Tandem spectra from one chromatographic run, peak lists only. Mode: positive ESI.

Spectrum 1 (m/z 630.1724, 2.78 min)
**w 0-10%** 145.0244,195.0258,256.0252,340.0737,465.1506
**m 10-40%** 85.0258,153.0165,177.0556,179.0337,377.0520,449.1480,476.1152
**s 40-100%** 303.0854,630.1749

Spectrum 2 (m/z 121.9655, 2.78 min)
**w 0-10%** 120.5359
**s 40-100%** 121.9650

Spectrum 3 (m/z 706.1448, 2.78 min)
**m 10-40%** 178.0540,249.9853,324.9836,343.0117,375.0214,417.0334,429.0320,441.0251,630.1660,681.1195,684.1275
**s 40-100%** 393.0251,519.0646,683.1212

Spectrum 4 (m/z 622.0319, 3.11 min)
**w 0-10%** 168.0034,185.9511,245.9215,246.0111,248.9168,267.9512,351.9694,369.0804,393.9688,445.2814,466.1063,476.0217
**m 10-40%** 540.0048
**s 40-100%** 622.0306

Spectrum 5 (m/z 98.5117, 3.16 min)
**m 10-40%** 86.0058,90.9413,91.1271
**s 40-100%** 87.0036,96.0092

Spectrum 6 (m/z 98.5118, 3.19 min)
**m 10-40%** 86.0055
**s 40-100%** 87.0038,96.0089

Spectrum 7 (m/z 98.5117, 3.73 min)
**m 10-40%** 90.9475,95.0101,96.0088,97.0005
**s 40-100%** 87.0022

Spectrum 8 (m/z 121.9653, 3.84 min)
**w 0-10%** 108.9413,118.0190
**m 10-40%** 118.5220
**s 40-100%** 121.9637

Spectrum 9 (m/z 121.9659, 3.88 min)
**w 0-10%** 110.5178,112.2926,119.0497,119.5092
**s 40-100%** 121.9667

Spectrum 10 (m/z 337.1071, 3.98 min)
**w 0-10%** 230.9056,230.9830,234.9383,235.1118,267.8963,291.1243,295.0499,314.1262
**m 10-40%** 200.8914,201.9308,252.1610,277.1015,302.8939
**s 40-100%** 337.1066

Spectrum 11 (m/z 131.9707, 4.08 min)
**w 0-10%** 107.9377,113.9644
**m 10-40%** 99.0090,123.9588
**s 40-100%** 121.9651

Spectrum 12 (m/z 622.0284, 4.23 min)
**w 0-10%** 89.0620,204.9678,227.9118,269.9325,274.9417,289.9487,291.9376,292.9185,316.9354,393.9685,401.7554,609.9078
**m 10-40%** 351.9652
**s 40-100%** 622.0312

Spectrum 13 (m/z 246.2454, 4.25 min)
**w 0-10%** 88.0741,122.9692,144.9846,145.9634,164.9435,169.1488,173.0013
**m 10-40%** 157.9314,197.9939
**s 40-100%** 246.2437

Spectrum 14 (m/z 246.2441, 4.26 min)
**w 0-10%** 121.9641,131.9583,133.9555,162.9583,191.9277,202.2161,204.0202,217.8597,219.0925,224.9281
**m 10-40%** 149.9817,213.0135
**s 40-100%** 246.2466

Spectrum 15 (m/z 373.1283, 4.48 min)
**w 0-10%** 181.0148,300.0615,300.1086,313.3602,314.0771,315.0838,328.1196,330.1068,345.0910,358.0974
**m 10-40%** 344.0832,357.1000
**s 40-100%** 343.0848,373.1309

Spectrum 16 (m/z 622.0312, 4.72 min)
**w 0-10%** 192.9560,212.9220,227.9273,287.9261,288.9352,306.9615,329.9737,393.9621,413.9754,443.8305,582.6715,613.7856
**m 10-40%** 540.0101
**s 40-100%** 622.0286

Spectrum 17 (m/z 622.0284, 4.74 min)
**w 0-10%** 127.9851,147.0082,245.9305,261.1690,331.9464,344.1363,349.9506,447.9599,474.5506,477.9879,499.4153,540.0014
**m 10-40%** 586.5489
**s 40-100%** 622.0298

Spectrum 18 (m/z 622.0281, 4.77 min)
**w 0-10%** 225.9289,248.0691,269.9461,287.9568,329.9601,334.9254,415.9820,425.3031,427.7852,453.5178,455.9560,476.0136
**m 10-40%** 540.0120
**s 40-100%** 622.0294

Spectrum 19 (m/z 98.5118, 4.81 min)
**m 10-40%** 86.0042
**s 40-100%** 87.0036,96.0103

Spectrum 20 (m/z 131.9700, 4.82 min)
**w 0-10%** 85.0459,89.9355,103.9445,108.0063,113.9619,117.9982,121.9340,123.9576,123.9890
**m 10-40%** 131.9683
**s 40-100%** 121.9659

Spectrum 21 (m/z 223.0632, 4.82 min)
**m 10-40%** 121.9126,128.9567,139.9219,149.0352,157.9693,159.9666,167.0490,190.9993,207.0247,208.0278,209.0032,209.9663,217.8834
**s 40-100%** 223.0658

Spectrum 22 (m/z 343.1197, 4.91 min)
**w 0-10%** 161.0942
**m 10-40%** 129.9536,136.0098,143.9971,153.0161,253.8638,254.8475,302.0806,312.0719,315.0607,327.0836,330.0765
**s 40-100%** 313.0680,343.1207

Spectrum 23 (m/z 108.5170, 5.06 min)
**m 10-40%** 88.9517,90.9484,96.0092,99.9480
**s 40-100%** 87.0042

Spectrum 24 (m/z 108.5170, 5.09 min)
**m 10-40%** 80.9379
**s 40-100%** 77.9967,87.0032,93.9553,95.0105

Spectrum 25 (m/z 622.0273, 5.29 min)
**w 0-10%** 232.9411,356.9460,502.5623,575.6429
**m 10-40%** 122.0010,287.9459,329.9396,417.8760,446.7361,484.3508,501.2385,539.9982,540.0246
**s 40-100%** 622.0280

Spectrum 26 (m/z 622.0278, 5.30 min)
**w 0-10%** 228.9115,262.9575,353.9585,413.0909,413.9640,415.9860,493.9961,512.0258,539.9963,541.0086,560.9694
**m 10-40%** 349.9648,477.9776
**s 40-100%** 622.0299

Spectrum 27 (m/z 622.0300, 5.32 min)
**w 0-10%** 209.9639,210.9229,232.9179,248.9923,329.9550,349.9638,381.1524,415.9951,484.1431,550.8031,556.2462
**m 10-40%** 269.9356,540.0051
**s 40-100%** 622.0277

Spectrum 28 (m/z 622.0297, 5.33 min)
**w 0-10%** 149.0418,210.9263,243.9620,246.9079,254.8816,331.9526,351.9728,500.5476,514.0463,554.9139,557.6074,602.9858
**m 10-40%** 540.0063
**s 40-100%** 622.0263

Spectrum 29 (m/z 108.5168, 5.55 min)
**m 10-40%** 77.9991,106.0300
**s 40-100%** 86.0069,87.0051,96.0091,99.0108,99.9501,105.0198

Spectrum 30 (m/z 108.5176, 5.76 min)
**w 0-10%** 96.5168,97.5103
**m 10-40%** 77.9983,80.9355,89.5071
**s 40-100%** 87.0030,98.5113

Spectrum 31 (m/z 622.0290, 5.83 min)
**w 0-10%** 209.9692,244.9493,248.0506,285.9515,481.0368,493.4275,503.7420,504.9225,528.0411,558.0238,562.0764,579.9825
**m 10-40%** 245.9334
**s 40-100%** 622.0292

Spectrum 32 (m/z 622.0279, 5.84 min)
**w 0-10%** 291.9462,310.9268,331.9510,354.8071,484.9717
**m 10-40%** 245.9396,247.9324,248.9696,413.9743,475.9952,477.9976,540.0034,558.0095
**s 40-100%** 622.0249

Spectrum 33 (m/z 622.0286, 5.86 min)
**w 0-10%** 153.9717,241.9393,245.9361,247.9356,289.9425,387.8094,448.4387,475.9880,536.8622,539.9930,558.0179
**m 10-40%** 287.9371,589.2310
**s 40-100%** 622.0305

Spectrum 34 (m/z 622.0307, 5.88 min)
**w 0-10%** 157.9902,224.9795,232.9273,290.9305,301.8588,307.9556,309.1017,310.1252,331.9631,513.7822,519.5588,530.7505
**m 10-40%** 225.9305
**s 40-100%** 622.0325

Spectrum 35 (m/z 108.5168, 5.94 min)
**w 0-10%** 97.0260,98.9498
**m 10-40%** 86.0040,87.1122,98.0122
**s 40-100%** 87.0033,96.0089

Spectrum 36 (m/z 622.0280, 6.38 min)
**w 0-10%** 210.9216,247.9325,250.9890,281.9547,331.9180,393.9663,395.9829,474.0864,537.8549,542.5919
**m 10-40%** 206.9685,475.9992,540.0042
**s 40-100%** 622.0327

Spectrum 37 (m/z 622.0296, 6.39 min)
**m 10-40%** 148.9621,149.9442,212.9103,225.9815,229.1481,250.9320,255.9180,265.9557,319.3546,402.9337,457.9961,473.7298,483.9312
**s 40-100%** 622.0294

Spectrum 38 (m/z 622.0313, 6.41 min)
**w 0-10%** 245.9314,246.9141,250.9128,292.9223,309.9514,349.9732,375.9838,407.2281,550.3738,561.1937,612.0255
**m 10-40%** 243.9368,521.5962
**s 40-100%** 622.0345

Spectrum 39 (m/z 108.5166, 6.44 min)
**m 10-40%** 77.9971,80.9399,86.0043,97.0290,98.0075,98.9423,99.9468,106.0341
**s 40-100%** 87.0027,96.0097

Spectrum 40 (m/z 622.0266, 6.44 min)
**w 0-10%** 192.9442,212.9184,270.9185,289.9221,354.9582,437.3959,448.2487,455.9852,507.3163,570.9968,587.7880
**m 10-40%** 246.9192,540.0089
**s 40-100%** 622.0299

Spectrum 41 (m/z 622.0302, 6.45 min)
**w 0-10%** 183.9562,191.9543,229.9408,274.9361,288.1525,331.9547,341.8532,395.9549,540.0244,575.0866
**m 10-40%** 245.9393,267.9380,503.7465
**s 40-100%** 622.0342

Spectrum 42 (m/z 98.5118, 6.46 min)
**m 10-40%** 77.9997,96.0117
**s 40-100%** 86.0050,87.0042

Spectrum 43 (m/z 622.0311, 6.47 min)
**w 0-10%** 131.0711,245.9337,247.9255,331.9568,354.9570,549.7978,577.4684
**m 10-40%** 309.9451,377.7940,413.9933,425.3652,540.0188,555.4512
**s 40-100%** 622.0251

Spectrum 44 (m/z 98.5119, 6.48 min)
**m 10-40%** 90.9457,96.0085
**s 40-100%** 87.0035

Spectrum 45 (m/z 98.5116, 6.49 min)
**w 0-10%** 90.9482
**m 10-40%** 89.0001,95.0109,96.0088
**s 40-100%** 87.0023

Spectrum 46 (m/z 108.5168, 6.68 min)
**s 40-100%** 80.9296,86.0062,87.0042,90.9465,95.0076,99.9480

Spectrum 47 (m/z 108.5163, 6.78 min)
**m 10-40%** 87.0019,95.0098,98.9425,99.9461,105.0156
**s 40-100%** 78.0004,96.0095

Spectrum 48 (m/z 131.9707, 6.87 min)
**w 0-10%** 90.9527,98.9456,103.9484,109.0310,123.9753,129.0318
**s 40-100%** 121.9661

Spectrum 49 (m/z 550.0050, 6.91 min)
**w 0-10%** 472.4147,487.4485,506.5827,527.4745,537.9809,539.4842,544.9576
**m 10-40%** 509.4212,528.0027,530.9908,531.5015,534.8669,537.0042
**s 40-100%** 526.9908

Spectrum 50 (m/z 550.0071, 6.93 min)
**w 0-10%** 95.0079
**m 10-40%** 214.9841,227.9225,310.3701,337.9368,422.4604,435.8835,507.4813,527.4977,530.9868,537.0000,545.8732,547.0292
**s 40-100%** 526.9875

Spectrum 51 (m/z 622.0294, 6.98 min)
**w 0-10%** 228.9112,233.0137,353.9687,473.3211,532.6556
**m 10-40%** 259.9366,354.1192,360.8375,378.9529,477.9787,486.3137,492.0172,516.4062
**s 40-100%** 622.0335

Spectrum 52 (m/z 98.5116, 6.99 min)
**m 10-40%** 88.0234,95.9891
**s 40-100%** 78.0012,87.0029,96.0109

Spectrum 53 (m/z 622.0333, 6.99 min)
**w 0-10%** 151.9785,155.9733,252.9287,291.9491,510.8725,538.0104,541.0060,542.6569,560.2900,574.5165
**m 10-40%** 194.9502,477.9972,539.9995
**s 40-100%** 622.0269

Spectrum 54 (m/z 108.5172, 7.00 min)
**m 10-40%** 77.9985,80.9357,90.9058,98.9504,99.0948
**s 40-100%** 87.0037,96.0103

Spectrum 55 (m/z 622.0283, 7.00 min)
**w 0-10%** 192.8811,225.9311,287.9473,330.9603,377.3390,503.7275,547.1945
**m 10-40%** 265.9441,267.9349,356.9383,379.7162,471.3965,477.9976
**s 40-100%** 622.0318

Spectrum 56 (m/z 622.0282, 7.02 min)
**w 0-10%** 86.0976,231.0488,269.1380,316.8719,323.7995,349.9652,389.7341,413.9776,415.9622,416.0149,559.8931
**m 10-40%** 536.8134,617.6401
**s 40-100%** 622.0333

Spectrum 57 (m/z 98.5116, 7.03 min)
**m 10-40%** 89.9591,90.9449,96.0085
**s 40-100%** 87.0032

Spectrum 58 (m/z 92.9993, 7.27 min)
**m 10-40%** 82.9908,91.1003
**s 40-100%** 91.0005

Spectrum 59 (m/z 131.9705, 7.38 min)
**w 0-10%** 91.9997,105.9458,107.9446,122.0387,122.9706,127.9448,129.0388
**m 10-40%** 123.9621
**s 40-100%** 121.9664

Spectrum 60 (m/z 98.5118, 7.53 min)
**m 10-40%** 96.0357
**s 40-100%** 87.0053,96.0085

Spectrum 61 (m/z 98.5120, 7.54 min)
**m 10-40%** 77.9942
**s 40-100%** 87.0044,96.0108

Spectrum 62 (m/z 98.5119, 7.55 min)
**s 40-100%** 87.0041,96.0063

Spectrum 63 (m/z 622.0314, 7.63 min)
**w 0-10%** 144.0028,204.9812,278.8380,300.3678,393.9847,400.7792,413.6945,518.5475,522.9366,601.5736
**m 10-40%** 186.9607,436.8403,477.9973
**s 40-100%** 622.0278

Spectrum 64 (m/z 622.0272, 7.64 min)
**w 0-10%** 564.8921
**m 10-40%** 133.0927,241.9440,247.9266,269.9424,291.9418,337.4131,364.9627,393.9563,415.9706,455.9927,539.9904,552.7762
**s 40-100%** 622.0322

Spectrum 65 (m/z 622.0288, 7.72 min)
**w 0-10%** 237.0833,302.8811,307.9559,321.3166,331.9597,444.6922,490.5551,496.0230,509.7256,598.6705,601.4517
**m 10-40%** 491.7885,558.0135
**s 40-100%** 622.0297

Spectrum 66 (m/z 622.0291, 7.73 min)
**w 0-10%** 141.9646,249.8916,475.9993
**m 10-40%** 161.0132,186.9620,212.9102,308.9374,354.9591,393.9697,455.9893,475.9707,540.0150,565.1785
**s 40-100%** 622.0275

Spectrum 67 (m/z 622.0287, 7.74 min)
**m 10-40%** 157.9952,372.8694,393.9779,409.9864,413.9756,450.2318,487.2088,490.4570,491.2422,519.0872,550.4022,558.0118,559.5334
**s 40-100%** 622.0339

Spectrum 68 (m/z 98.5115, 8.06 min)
**w 0-10%** 97.0042
**m 10-40%** 88.0036,96.0101
**s 40-100%** 87.0039

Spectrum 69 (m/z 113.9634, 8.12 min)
**w 0-10%** 81.9942,91.9973,95.0004,99.0057,108.0118,112.0278
**m 10-40%** 90.9468,91.0010,100.9444,102.0093,104.0080
**s 40-100%** 113.9641

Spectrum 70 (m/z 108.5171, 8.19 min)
**w 0-10%** 81.0717,86.1003,96.0126
**m 10-40%** 78.0007,80.9302,86.0082,87.0334,95.0101,98.0092,105.0170
**s 40-100%** 87.0046

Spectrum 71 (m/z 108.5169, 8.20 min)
**m 10-40%** 86.0077,86.8804,96.0913,98.9390,99.9442,105.0161
**s 40-100%** 87.0042,96.0089

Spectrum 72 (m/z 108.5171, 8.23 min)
**m 10-40%** 76.9998,86.9815,88.9529,98.9364,98.9482
**s 40-100%** 77.9986,80.9298,87.0029,96.0069,98.0162

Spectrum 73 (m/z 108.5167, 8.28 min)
**w 0-10%** 76.9948,90.9478,95.9826,98.0151,99.9485
**m 10-40%** 77.9991,95.0092,96.0104
**s 40-100%** 87.0034

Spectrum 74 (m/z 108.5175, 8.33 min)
**m 10-40%** 77.9959,85.0519,97.0108,98.9525,105.9137
**s 40-100%** 87.0041,96.0079

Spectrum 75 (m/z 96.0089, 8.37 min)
**w 0-10%** 83.9948,93.9962
**m 10-40%** 92.5023
**s 40-100%** 92.9979

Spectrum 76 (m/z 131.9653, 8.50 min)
**w 0-10%** 123.9634
**m 10-40%** 131.9627
**s 40-100%** 121.9656

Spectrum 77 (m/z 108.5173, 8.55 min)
**m 10-40%** 96.0079
**s 40-100%** 77.9966,86.0075,87.0037,106.0309

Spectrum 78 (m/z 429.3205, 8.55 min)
**w 0-10%** 133.9682,191.0240,222.8709,234.0698,234.8916,275.9619,326.1908,360.8711,404.2147
**m 10-40%** 190.9646,265.8593,323.0201,373.9157
**s 40-100%** 429.3161

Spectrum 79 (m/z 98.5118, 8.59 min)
**m 10-40%** 77.9984,87.0783,96.1341
**s 40-100%** 87.0070,96.0103

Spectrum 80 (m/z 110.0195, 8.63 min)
**w 0-10%** 97.0052,98.8808,105.0149
**m 10-40%** 77.9997,96.0099,98.9507,99.0111,107.0210,108.0209,110.0214
**s 40-100%** 87.0033

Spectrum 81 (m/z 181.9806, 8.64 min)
**m 10-40%** 93.0673,139.9233,140.9684,146.9622,153.9649,158.9747,159.9270,162.0080,162.9271,163.9289,163.9677,177.9786
**s 40-100%** 141.9189,159.9686

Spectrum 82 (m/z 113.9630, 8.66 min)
**w 0-10%** 86.9927,91.9400,92.0325,101.0044,102.0086,105.0331
**m 10-40%** 90.9473,91.0024,91.9974,100.0068,103.0059,104.0079,108.9572
**s 40-100%** 113.9636

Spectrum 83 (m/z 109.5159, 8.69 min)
**w 0-10%** 87.0403,99.9380,106.0137
**m 10-40%** 77.9964,82.9955,86.0078,87.0577,89.0086,98.0134,99.0095
**s 40-100%** 87.0036,96.0096

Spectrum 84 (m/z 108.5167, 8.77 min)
**m 10-40%** 77.9989,95.0077,98.0137
**s 40-100%** 86.0052,87.0032,98.9490

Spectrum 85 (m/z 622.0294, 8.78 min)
**w 0-10%** 306.9409,311.9454,545.1727,597.1698
**m 10-40%** 171.9703,181.9849,184.9690,415.9947,427.1092,488.1826,506.1111,538.6260,540.0217
**s 40-100%** 622.0306

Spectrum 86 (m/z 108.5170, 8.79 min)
**w 0-10%** 82.9276,90.9473,97.9909
**m 10-40%** 77.9975,80.9377,95.0138,98.0182,98.9432,99.9491,105.0142
**s 40-100%** 87.0044,96.0085

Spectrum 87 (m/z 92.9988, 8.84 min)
**w 0-10%** 81.9947
**s 40-100%** 91.0012

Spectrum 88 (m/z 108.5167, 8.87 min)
**m 10-40%** 86.0071,90.9625,95.0116,96.0085,96.0210,98.9208
**s 40-100%** 87.0042

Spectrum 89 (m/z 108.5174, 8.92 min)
**m 10-40%** 97.0293,98.0144,98.9492,99.9508
**s 40-100%** 77.9964,87.0028,96.0108

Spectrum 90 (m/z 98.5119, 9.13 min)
**m 10-40%** 78.0004,80.9353,86.0105,87.0043
**s 40-100%** 96.0109

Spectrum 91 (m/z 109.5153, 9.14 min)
**w 0-10%** 88.0034,99.9443,100.9446
**m 10-40%** 78.0005,86.0094,96.0078,98.9503,99.0130
**s 40-100%** 87.0045

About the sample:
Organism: Citrus sinensis
Acquired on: maXis 4G
Study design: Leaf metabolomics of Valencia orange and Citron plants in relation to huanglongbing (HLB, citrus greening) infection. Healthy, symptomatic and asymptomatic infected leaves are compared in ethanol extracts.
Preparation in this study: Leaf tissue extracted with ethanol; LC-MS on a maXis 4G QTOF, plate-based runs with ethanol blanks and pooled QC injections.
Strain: Valencia orange
Extract: ethanol
Material: leaf
Study: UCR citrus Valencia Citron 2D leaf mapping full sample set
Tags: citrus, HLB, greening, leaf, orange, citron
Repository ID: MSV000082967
